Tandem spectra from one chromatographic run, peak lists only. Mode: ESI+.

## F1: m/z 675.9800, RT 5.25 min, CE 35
86.096 <93> 125.000 <74> 184.074 <1000>

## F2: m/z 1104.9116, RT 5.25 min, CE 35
107.023 <503> 113.114 <499> 124.830 <566> 160.094 <677> 195.201 <633> 274.984 <813> 431.458 <890> 445.122 <1000> 575.392 <791> 824.989 <910> 929.789 <923> 1089.278 <941>

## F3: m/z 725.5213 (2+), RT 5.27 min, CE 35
131.071 <92> 133.086 <1000> 173.454 <168> 173.463 <969> 177.112 <516> 221.138 <341> 243.152 <95> 265.165 <139> 341.343 <220> 385.370 <129> 397.244 <126> 447.021 <88> 617.545 <86> 717.511 <129> 725.520 <268> 916.562 <95> 1124.821 <119> 1408.888 <98>

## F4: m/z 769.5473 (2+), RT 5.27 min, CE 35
133.086 <836> 150.868 <63> 173.460 <1000> 177.112 <293> 221.138 <180> 248.963 <68> 341.342 <150> 369.649 <68> 383.578 <70> 385.370 <87> 695.504 <89> 761.531 <173> 769.545 <201> 1004.629 <91> 1048.645 <97> 1082.380 <91> 1090.096 <75> 1212.878 <78>

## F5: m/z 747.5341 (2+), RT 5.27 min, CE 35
131.070 <149> 133.086 <819> 134.089 <196> 147.337 <177> 147.346 <202> 147.356 <429> 147.366 <245> 147.385 <150> 173.462 <1000> 175.096 <174> 177.112 <285> 331.415 <149> 450.551 <137> 549.338 <192> 731.543 <349> 749.037 <193> 749.464 <205> 1454.262 <167>

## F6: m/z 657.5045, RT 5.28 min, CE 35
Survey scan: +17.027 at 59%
89.060 <353> 118.144 <189> 133.086 <349> 184.073 <471> 195.042 <191> 200.768 <182> 293.906 <202> 380.095 <186> 657.509 <1000>

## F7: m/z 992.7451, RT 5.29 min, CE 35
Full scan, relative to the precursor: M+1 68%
106.030 <514> 128.060 <583> 153.136 <895> 294.166 <1000> 424.842 <811> 524.912 <889>

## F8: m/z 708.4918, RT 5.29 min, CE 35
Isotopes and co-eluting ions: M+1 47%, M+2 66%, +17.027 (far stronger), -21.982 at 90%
89.060 <234> 133.087 <304> 227.202 <373> 233.192 <115> 277.219 <162> 307.350 <119> 327.081 <114> 383.143 <237> 439.208 <459> 464.983 <161> 495.270 <1000> 512.600 <127> 551.334 <374> 584.008 <135> 607.397 <368> 663.460 <606> 691.467 <192> 708.499 <892>

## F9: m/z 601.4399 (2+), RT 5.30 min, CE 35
133.086 <1000> 173.455 <671> 173.466 <902> 177.113 <433> 233.768 <225> 260.297 <242> 297.238 <204> 336.090 <249> 416.258 <285> 417.261 <534> 571.449 <209> 585.449 <273> 603.459 <416> 746.262 <236> 911.478 <216> 1006.769 <242> 1013.379 <269> 1054.773 <252>

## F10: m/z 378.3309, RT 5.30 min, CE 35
71.085 <845> 73.028 <524> 85.101 <427> 89.060 <823> 126.168 <301> 141.899 <318> 151.097 <1000> 357.250 <503>

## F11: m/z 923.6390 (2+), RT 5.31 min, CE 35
151.385 <86> 167.312 <92> 168.360 <88> 173.454 <401> 173.464 <1000> 206.012 <100> 256.644 <102> 263.643 <118> 342.738 <125> 479.387 <130> 770.458 <133> 908.354 <141> 1241.565 <143> 1296.943 <121>

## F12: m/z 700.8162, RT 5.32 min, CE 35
89.060 <1000> 90.910 <202> 133.087 <716> 177.113 <287> 184.075 <599> 384.296 <235> 504.148 <210> 569.835 <219> 683.540 <303>

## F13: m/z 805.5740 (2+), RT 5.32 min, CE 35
134.568 <61> 173.462 <1000> 184.073 <265> 184.474 <58> 185.199 <57> 196.628 <58> 204.643 <60> 271.301 <67> 280.556 <79> 350.954 <62> 367.986 <68> 433.592 <73> 557.500 <62> 592.360 <88> 683.296 <72> 1035.562 <76> 1069.858 <78> 1090.466 <79>

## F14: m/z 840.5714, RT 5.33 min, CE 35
90.017 <100> 95.121 <118> 96.969 <139> 98.075 <110> 116.899 <152> 148.050 <200> 161.935 <187> 169.927 <197> 183.836 <211> 186.112 <190> 227.202 <432> 250.099 <250> 273.719 <247> 539.511 <236> 840.572 <1000>

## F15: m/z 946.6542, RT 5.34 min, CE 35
133.086 <597> 199.102 <671> 227.775 <634> 357.005 <798> 376.124 <694> 449.746 <792> 478.740 <862> 703.287 <1000> 703.898 <864> 872.766 <779>

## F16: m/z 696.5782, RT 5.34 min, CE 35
89.060 <886> 133.086 <528> 269.185 <456> 321.250 <487> 325.089 <502> 357.994 <462> 373.134 <463> 410.956 <507> 447.660 <516> 466.022 <460> 491.939 <583> 511.262 <598> 533.421 <1000>

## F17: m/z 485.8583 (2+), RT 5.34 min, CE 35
121.234 <46> 122.008 <43> 122.120 <45> 123.942 <43> 125.135 <47> 133.086 <121> 142.411 <46> 166.010 <51> 173.461 <1000> 177.112 <65> 197.924 <54> 211.560 <58> 226.761 <61> 241.582 <56> 242.200 <54> 247.380 <64> 477.060 <77> 496.721 <69>

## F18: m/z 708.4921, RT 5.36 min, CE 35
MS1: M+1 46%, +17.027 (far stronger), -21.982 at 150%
89.060 <307> 133.087 <161> 227.202 <242> 270.871 <120> 303.077 <125> 371.270 <143> 383.144 <274> 439.208 <364> 495.271 <765> 502.738 <145> 536.735 <133> 551.332 <486> 600.812 <137> 607.396 <502> 645.547 <125> 663.460 <678> 691.474 <187> 708.499 <1000>

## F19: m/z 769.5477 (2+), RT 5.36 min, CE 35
131.070 <147> 133.086 <1000> 173.454 <170> 173.464 <737> 177.112 <431> 199.125 <102> 221.139 <432> 309.192 <98> 341.343 <150> 353.218 <113> 385.369 <84> 761.033 <128> 761.534 <117> 769.545 <237> 1036.776 <104> 1256.909 <92> 1257.898 <93> 1300.927 <123>

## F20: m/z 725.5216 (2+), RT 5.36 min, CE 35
133.086 <642> 173.458 <1000> 173.468 <199> 177.112 <521> 178.116 <105> 253.589 <100> 341.342 <122> 503.718 <100> 717.507 <101> 881.149 <103> 888.734 <110> 917.576 <102> 1078.385 <100> 1103.046 <134> 1103.178 <109> 1213.877 <125> 1257.892 <117> 1438.038 <106>

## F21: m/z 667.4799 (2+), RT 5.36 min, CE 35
133.086 <233> 173.454 <258> 173.464 <1000> 210.485 <79> 215.111 <76> 261.222 <109> 263.504 <102> 303.426 <75> 335.259 <151> 339.290 <283> 368.959 <79> 445.905 <76> 533.420 <521> 534.425 <155> 583.434 <89> 827.465 <87> 909.233 <86> 962.273 <85>

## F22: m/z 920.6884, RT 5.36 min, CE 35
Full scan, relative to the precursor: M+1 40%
102.944 <472> 104.117 <498> 114.862 <570> 120.932 <511> 133.086 <771> 153.080 <628> 243.755 <838> 248.267 <833> 250.044 <733> 328.102 <1000> 409.335 <929>

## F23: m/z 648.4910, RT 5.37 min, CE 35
89.060 <490> 98.942 <366> 226.151 <403> 233.270 <351> 300.328 <397> 426.218 <415> 452.262 <383> 470.243 <437> 560.401 <1000> 648.487 <712>

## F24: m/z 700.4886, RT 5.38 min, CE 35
87.044 <305> 89.060 <1000> 98.123 <243> 121.979 <224> 133.087 <719> 190.034 <272> 247.955 <234> 295.817 <247> 339.165 <248> 365.731 <216>

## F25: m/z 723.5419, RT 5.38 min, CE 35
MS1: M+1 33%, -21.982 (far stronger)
86.097 <127> 93.116 <48> 146.983 <177> 156.975 <46> 174.944 <55> 223.898 <53> 348.209 <57> 350.173 <54> 483.362 <54> 512.421 <48> 522.434 <57> 540.480 <724> 664.473 <950> 723.548 <1000>

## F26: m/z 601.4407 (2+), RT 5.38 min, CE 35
114.867 <72> 121.240 <110> 131.070 <95> 133.086 <526> 163.036 <99> 165.536 <131> 166.498 <108> 170.496 <106> 173.458 <1000> 177.112 <168> 221.139 <139> 287.775 <140> 326.739 <140> 436.182 <144> 591.598 <154> 673.120 <135>

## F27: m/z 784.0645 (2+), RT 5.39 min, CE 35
141.809 <84> 147.520 <82> 155.995 <81> 173.461 <1000> 186.699 <92> 381.722 <95> 414.782 <99> 558.036 <125> 562.108 <105> 713.724 <119> 748.557 <115> 887.298 <99> 1048.197 <115> 1055.748 <110> 1135.832 <116> 1213.581 <102> 1248.838 <119> 1476.109 <111>

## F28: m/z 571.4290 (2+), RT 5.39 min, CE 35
133.086 <1000> 147.353 <277> 147.362 <471> 147.373 <189> 147.382 <164> 173.455 <293> 173.464 <918> 177.112 <295> 261.182 <166> 286.806 <181> 297.850 <164> 371.229 <246> 406.572 <177> 429.263 <167> 444.564 <185> 555.437 <527> 573.364 <309> 609.386 <191>

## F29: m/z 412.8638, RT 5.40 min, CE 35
82.032 <557> 87.044 <931> 104.902 <761> 129.139 <735> 149.158 <635> 232.929 <698> 262.051 <659> 282.906 <1000> 282.980 <708> 345.006 <628> 349.298 <639> 379.275 <636>

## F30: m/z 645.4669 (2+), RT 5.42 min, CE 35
120.481 <90> 131.693 <108> 133.086 <158> 142.902 <136> 147.107 <125> 163.961 <125> 173.458 <1000> 173.467 <198> 177.076 <133> 183.605 <146> 184.179 <159> 185.598 <117> 217.943 <138> 559.398 <740> 623.022 <203> 629.475 <344> 647.483 <829> 647.583 <571>

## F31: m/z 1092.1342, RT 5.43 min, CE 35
104.910 <458> 110.879 <609> 113.959 <536> 134.002 <567> 169.826 <663> 234.122 <726> 273.883 <799> 295.342 <965> 364.000 <1000> 400.956 <774> 988.462 <963>

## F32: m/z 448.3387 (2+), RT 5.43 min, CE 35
100.115 <48> 103.965 <59> 109.997 <55> 128.603 <53> 133.086 <99> 144.626 <61> 148.725 <68> 173.460 <1000> 184.266 <66> 205.204 <70> 277.137 <87> 302.201 <70> 425.872 <82> 466.682 <79> 497.952 <87> 861.498 <94>

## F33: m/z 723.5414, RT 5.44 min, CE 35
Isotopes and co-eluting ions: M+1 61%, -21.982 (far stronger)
86.097 <156> 146.983 <132> 175.998 <43> 309.003 <41> 383.145 <56> 495.972 <42> 500.486 <57> 540.480 <784> 664.474 <1000> 664.530 <48> 706.193 <50> 723.547 <930>

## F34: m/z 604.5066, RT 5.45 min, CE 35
177.127 <67> 207.116 <44> 330.144 <47> 352.265 <51> 428.792 <51> 550.167 <54> 586.497 <51> 604.505 <1000>

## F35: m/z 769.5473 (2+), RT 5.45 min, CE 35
133.086 <760> 173.460 <1000> 175.096 <94> 177.112 <424> 221.138 <195> 322.890 <77> 341.342 <93> 366.960 <83> 377.673 <74> 385.369 <106> 537.994 <81> 746.450 <90> 769.541 <329> 812.185 <88> 1004.616 <98> 1048.646 <95> 1080.793 <105> 1256.902 <98>

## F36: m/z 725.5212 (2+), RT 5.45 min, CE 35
133.086 <874> 134.089 <113> 161.117 <101> 173.459 <1000> 177.112 <436> 199.125 <111> 221.138 <176> 221.517 <74> 229.651 <93> 265.164 <81> 283.177 <113> 341.342 <103> 353.217 <129> 385.368 <109> 717.506 <90> 1049.645 <90> 1213.877 <82> 1384.320 <83>

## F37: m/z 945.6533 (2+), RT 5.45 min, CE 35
173.461 <1000> 180.949 <114> 187.214 <110> 355.427 <128> 360.313 <135> 528.247 <124> 1481.414 <146> 1694.466 <149> 1801.636 <138>

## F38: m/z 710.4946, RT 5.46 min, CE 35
87.045 <530> 89.060 <1000> 95.909 <313> 133.087 <539> 177.113 <456> 277.265 <364> 381.141 <327>

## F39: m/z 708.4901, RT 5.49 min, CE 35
89.060 <127> 133.087 <179> 227.202 <274> 277.218 <178> 310.679 <104> 323.933 <99> 327.079 <146> 383.144 <163> 421.003 <96> 439.207 <432> 495.270 <1000> 511.575 <103> 551.332 <398> 607.397 <401> 620.151 <103> 663.459 <724> 691.467 <149> 708.499 <765>

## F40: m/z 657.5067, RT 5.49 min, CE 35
85.101 <90> 89.060 <152> 99.982 <77> 133.086 <153> 142.023 <60> 212.902 <65> 218.767 <64> 338.668 <75> 342.999 <68> 400.263 <74> 408.229 <63> 657.508 <1000>

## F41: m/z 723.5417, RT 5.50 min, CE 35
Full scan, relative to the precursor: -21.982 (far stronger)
86.097 <179> 90.019 <139> 126.036 <148> 146.983 <149> 299.848 <157> 310.249 <145> 430.976 <142> 443.410 <151> 540.480 <678> 543.624 <154> 582.368 <157> 635.597 <136> 638.183 <152> 656.218 <137> 664.475 <1000> 686.694 <146> 723.547 <986>

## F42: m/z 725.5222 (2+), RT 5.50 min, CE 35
133.086 <1000> 173.456 <652> 173.466 <548> 177.112 <542> 199.125 <135> 221.138 <394> 245.234 <120> 251.665 <122> 309.191 <168> 341.342 <291> 353.218 <139> 385.370 <146> 397.200 <109> 717.007 <126> 725.525 <247> 1037.762 <113> 1168.852 <120> 1212.881 <184>

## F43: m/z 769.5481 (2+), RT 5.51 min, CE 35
133.086 <866> 144.843 <71> 152.693 <66> 156.402 <71> 173.459 <1000> 173.468 <134> 177.112 <353> 221.139 <194> 301.465 <85> 341.341 <152> 361.016 <77> 385.368 <112> 437.309 <84> 641.969 <77> 706.418 <83> 769.546 <232> 1017.175 <103> 1092.681 <96>

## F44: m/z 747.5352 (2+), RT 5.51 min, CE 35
133.086 <1000> 134.090 <156> 173.455 <590> 173.465 <917> 177.112 <496> 199.126 <161> 221.139 <208> 264.600 <137> 265.165 <164> 731.540 <245> 762.879 <152> 775.328 <149> 808.564 <146> 891.671 <143> 1050.657 <158> 1071.843 <161> 1088.244 <165> 1131.200 <194>

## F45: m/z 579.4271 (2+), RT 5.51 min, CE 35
133.086 <1000> 147.340 <119> 147.349 <153> 147.360 <390> 147.369 <151> 147.379 <128> 151.798 <99> 153.890 <90> 165.457 <94> 173.460 <780> 177.112 <434> 221.139 <307> 266.151 <107> 284.249 <101> 463.397 <145> 740.463 <138> 877.662 <125> 997.683 <118>

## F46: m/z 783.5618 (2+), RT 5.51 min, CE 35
131.130 <102> 153.537 <96> 161.485 <96> 173.455 <417> 173.464 <1000> 223.139 <139> 238.925 <129> 308.589 <120> 435.721 <125> 439.091 <128> 469.661 <125> 584.914 <137> 679.685 <154> 760.307 <157> 789.354 <137> 820.305 <169> 1350.991 <177> 1476.151 <163>

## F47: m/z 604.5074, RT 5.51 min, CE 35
143.946 <38> 143.953 <42> 170.926 <34> 177.128 <63> 224.175 <37> 604.505 <1000>

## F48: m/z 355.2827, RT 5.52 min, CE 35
63.512 <175> 64.665 <181> 66.358 <174> 73.646 <173> 81.163 <213> 99.353 <188> 99.753 <177> 146.128 <224> 164.802 <230> 173.455 <602> 173.465 <1000> 270.383 <204> 353.539 <214> 355.283 <933>

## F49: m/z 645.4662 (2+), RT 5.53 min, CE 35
117.091 <119> 133.086 <751> 134.089 <105> 173.462 <1000> 177.112 <380> 199.125 <143> 207.194 <83> 221.138 <246> 253.564 <102> 266.889 <90> 268.364 <81> 290.440 <97> 307.783 <89> 357.337 <116> 525.327 <111> 615.177 <87> 749.490 <155> 1009.753 <146>

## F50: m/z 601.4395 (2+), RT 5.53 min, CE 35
116.455 <94> 133.086 <344> 135.619 <97> 139.338 <109> 159.292 <96> 161.053 <116> 173.454 <177> 173.463 <1000> 177.112 <147> 178.161 <106> 238.790 <103> 294.401 <115> 295.413 <104> 390.954 <114> 462.377 <128> 631.253 <124> 915.864 <125> 1071.213 <134>

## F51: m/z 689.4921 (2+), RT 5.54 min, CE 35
122.285 <61> 133.086 <403> 168.043 <65> 173.457 <1000> 173.467 <384> 177.112 <129> 198.425 <89> 206.165 <75> 238.987 <75> 241.255 <85> 282.095 <75> 296.444 <72> 360.142 <78> 518.705 <87> 526.108 <94> 843.932 <85> 1133.080 <91> 1354.016 <90>

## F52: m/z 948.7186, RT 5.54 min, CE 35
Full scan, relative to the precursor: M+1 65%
95.074 <259> 104.128 <345> 116.031 <315> 133.086 <1000> 168.045 <520> 177.113 <758> 186.979 <455> 206.080 <517> 208.195 <458> 211.163 <487> 212.039 <492> 261.870 <710> 404.991 <616> 932.686 <721>

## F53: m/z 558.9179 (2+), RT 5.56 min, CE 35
133.086 <722> 134.089 <217> 173.456 <1000> 173.466 <958> 177.112 <532> 178.115 <215> 221.139 <260> 372.231 <267> 373.234 <430> 378.860 <191> 485.480 <193> 641.980 <198> 740.524 <200> 746.719 <198> 921.825 <211> 935.457 <271> 970.604 <195> 973.194 <207>

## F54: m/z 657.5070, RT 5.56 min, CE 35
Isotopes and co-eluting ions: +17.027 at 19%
89.060 <65> 226.034 <27> 251.304 <26> 303.805 <31> 342.227 <27> 375.251 <39> 494.235 <31> 550.020 <30> 657.507 <1000>

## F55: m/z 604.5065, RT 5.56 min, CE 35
79.886 <84> 89.060 <138> 105.067 <89> 136.971 <76> 148.008 <78> 188.243 <92> 263.163 <78> 294.219 <94> 300.268 <94> 422.483 <90> 604.505 <1000>

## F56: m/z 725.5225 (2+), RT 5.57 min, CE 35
133.086 <647> 134.089 <112> 158.003 <93> 173.458 <1000> 173.467 <242> 177.112 <271> 184.074 <359> 221.138 <208> 221.640 <96> 239.149 <94> 243.743 <89> 283.175 <111> 350.562 <99> 388.443 <101> 718.012 <137> 727.023 <161> 965.855 <99> 1050.457 <108>

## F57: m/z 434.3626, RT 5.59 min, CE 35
89.060 <276> 124.905 <257> 152.079 <338> 167.071 <298> 168.074 <424> 169.075 <292> 434.362 <1000>

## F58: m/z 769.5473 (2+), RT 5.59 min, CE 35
131.070 <135> 133.086 <893> 173.454 <196> 173.463 <1000> 175.097 <152> 177.112 <336> 177.614 <98> 199.126 <129> 217.340 <106> 221.139 <210> 406.485 <111> 416.423 <99> 603.095 <102> 761.533 <175> 1019.373 <115> 1081.804 <142> 1212.863 <125> 1347.519 <103>

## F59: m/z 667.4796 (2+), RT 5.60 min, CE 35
121.101 <97> 133.086 <285> 163.148 <71> 173.457 <328> 173.467 <135> 177.112 <193> 199.125 <91> 221.956 <64> 261.221 <125> 335.259 <167> 339.290 <483> 493.390 <1000> 494.392 <134> 533.419 <97> 599.503 <280> 617.517 <150> 669.475 <83> 1232.019 <81>

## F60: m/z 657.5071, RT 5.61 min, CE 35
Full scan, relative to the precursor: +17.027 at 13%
79.017 <13> 89.060 <43> 106.146 <12> 185.210 <13> 221.139 <15> 307.188 <15> 319.225 <26> 339.289 <15> 339.788 <13> 346.690 <14> 412.226 <13> 426.902 <14> 470.222 <16> 473.515 <12> 552.900 <13> 569.562 <12> 589.956 <13> 657.507 <1000>

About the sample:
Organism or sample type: Homo sapiens
Mass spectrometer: Obitrap ID-X Tribrid
Study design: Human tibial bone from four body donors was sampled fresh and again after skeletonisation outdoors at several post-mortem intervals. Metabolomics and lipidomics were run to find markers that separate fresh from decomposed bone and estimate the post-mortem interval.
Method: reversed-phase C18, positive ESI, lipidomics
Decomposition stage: Fresh
Material: tibial bone
Clinical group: deceased body donor
Time: 2-10 days (fresh, pre-placement)
Study: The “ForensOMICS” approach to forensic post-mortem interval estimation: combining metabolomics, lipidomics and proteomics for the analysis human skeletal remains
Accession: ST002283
